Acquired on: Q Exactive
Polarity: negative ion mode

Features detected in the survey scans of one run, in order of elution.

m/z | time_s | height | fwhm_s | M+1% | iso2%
344.978 | 737 | 7.5e4 | 10 | - | -
603.911 | 737 | 5.7e4 | 11 | - | -
246.026 | 737 | 5.5e4 | 10 | - | -
339.993 | 737 | 5.1e4 | 23 | - | -
288.988 | 737 | 4.5e4 | 12 | - | -
365.037 | 738 | 2.8e5 | 17 | - | -
407.028 | 738 | 2.3e5 | 17 | 17 | -
290.968 | 738 | 1.7e5 | 15 | - | -
191.010 | 740 | 1.9e5 | 12 | - | -
294.994 | 741 | 5.2e5 | 20 | - | -
366.041 | 741 | 4.2e4 | 14 | 29 | -
375.039 | 743 | 1.4e5 | 14 | 17 | -
190.949 | 743 | 1.3e5 | 9 | - | -
217.017 | 743 | 5.5e4 | 17 | - | -
205.160 | 743 | 4.3e4 | 80 | - | -
87.009 | 744 | 5.2e5 | 26 | - | -
85.030 | 744 | 3.3e5 | 45 | - | -
252.968 | 744 | 6.3e4 | 18 | - | -
112.040 | 744 | 4.2e4 | 159 | - | -
372.972 | 745 | 4.2e5 | 22 | 14 | 7
191.013 | 746 | 2.6e5 | 14 | - | -
212.990 | 746 | 1.8e5 | 18 | - | -
505.942 | 746 | 1.4e5 | 19 | - | -
293.998 | 746 | 1.4e5 | 19 | - | -
371.975 | 746 | 1.1e5 | 20 | - | -
450.949 | 746 | 7.1e4 | 19 | - | -
213.002 | 746 | 7.0e4 | 20 | - | -
402.012 | 746 | 5.3e4 | 18 | - | -
191.035 | 746 | 4.4e4 | 8 | - | -
504.945 | 747 | 1.2e5 | 20 | - | -
404.006 | 747 | 6.2e4 | 14 | - | -
369.000 | 747 | 5.1e4 | 23 | - | -
259.010 | 747 | 4.6e4 | 15 | - | -
251.470 | 748 | 1.5e5 | 18 | - | -
607.062 | 748 | 9.8e4 | 12 | 23 | -
503.945 | 748 | 9.1e4 | 20 | - | -
251.969 | 749 | 1.5e5 | 20 | - | -
403.009 | 749 | 5.7e4 | 14 | - | -
205.036 | 750 | 1.3e5 | 17 | - | -
604.072 | 750 | 9.8e4 | 12 | 23 | 11
484.977 | 750 | 9.6e4 | 17 | - | -
191.006 | 750 | 5.6e4 | 6 | - | -
360.972 | 750 | 5.6e4 | 27 | - | -
503.961 | 750 | 4.7e4 | 9 | - | -
354.062 | 752 | 6.8e4 | 14 | 8 | -
252.467 | 752 | 2.0e5 | 18 | - | -
190.951 | 752 | 1.3e5 | 15 | - | -
149.046 | 757 | 4.6e4 | 170 | - | -
381.049 | 758 | 1.8e5 | 20 | 16 | -
380.053 | 758 | 4.7e4 | 21 | - | -
87.009 | 758 | 4.5e5 | 195 | - | -
186.041 | 760 | 1.7e5 | 34 | - | -
191.091 | 760 | 6.2e4 | 22 | - | -
286.069 | 760 | 5.7e4 | 14 | - | -
174.017 | 760 | 4.9e4 | 15 | - | -
495.027 | 760 | 4.2e4 | 12 | - | -
145.015 | 761 | 4.7e5 | 20 | - | -
333.047 | 761 | 2.0e5 | 28 | - | -
337.042 | 761 | 1.4e5 | 16 | - | -
268.992 | 761 | 9.0e4 | 17 | 11 | -
175.017 | 761 | 7.1e4 | 31 | - | -
138.985 | 761 | 5.0e4 | 68 | - | -
175.086 | 761 | 4.8e4 | 17 | - | -
290.975 | 761 | 4.7e4 | 13 | - | -
304.079 | 762 | 2.9e5 | 11 | 9 | -
360.058 | 763 | 2.4e5 | 32 | - | -
197.007 | 763 | 1.2e5 | 19 | - | -
191.012 | 763 | 9.5e4 | 14 | - | -
263.041 | 763 | 8.7e4 | 16 | 12 | -
305.052 | 763 | 8.3e4 | 40 | - | -
175.033 | 763 | 6.1e4 | 17 | - | -
390.069 | 766 | 1.7e5 | 15 | 18 | -
319.032 | 767 | 3.5e5 | 22 | 14 | -
130.023 | 767 | 1.0e5 | 68 | - | -
351.058 | 767 | 8.0e4 | 23 | - | -
78.959 | 767 | 4.6e4 | 16 | - | -
422.088 | 772 | 1.1e5 | 14 | 20 | -
233.031 | 772 | 1.2e5 | 17 | 13 | -
339.058 | 772 | 7.9e4 | 16 | - | -
318.047 | 772 | 6.5e4 | 29 | - | -
461.058 | 772 | 5.9e4 | 17 | 22 | -
355.051 | 772 | 4.9e4 | 17 | - | -
99.009 | 774 | 5.9e5 | 217 | - | -
330.048 | 775 | 1.6e5 | 32 | - | -
367.053 | 775 | 1.4e5 | 87 | - | -
326.044 | 778 | 8.4e4 | 14 | - | -
307.065 | 779 | 6.5e4 | 12 | - | -
344.027 | 780 | 1.3e5 | 16 | 17 | -
385.063 | 781 | 7.3e4 | 49 | - | -
376.053 | 781 | 5.7e4 | 23 | - | -
78.959 | 784 | 7.1e4 | 5 | - | -
271.473 | 786 | 9.3e4 | 17 | 22 | -
548.942 | 786 | 4.4e4 | 20 | - | -
543.951 | 789 | 2.4e5 | 23 | 29 | 26
337.042 | 789 | 1.7e5 | 16 | - | -
568.926 | 789 | 4.2e4 | 23 | 41 | 24
546.941 | 789 | 2.8e5 | 22 | 26 | -
445.009 | 790 | 5.6e4 | 25 | - | -
78.959 | 791 | 6.2e4 | 31 | - | -
442.018 | 791 | 5.6e4 | 28 | - | -
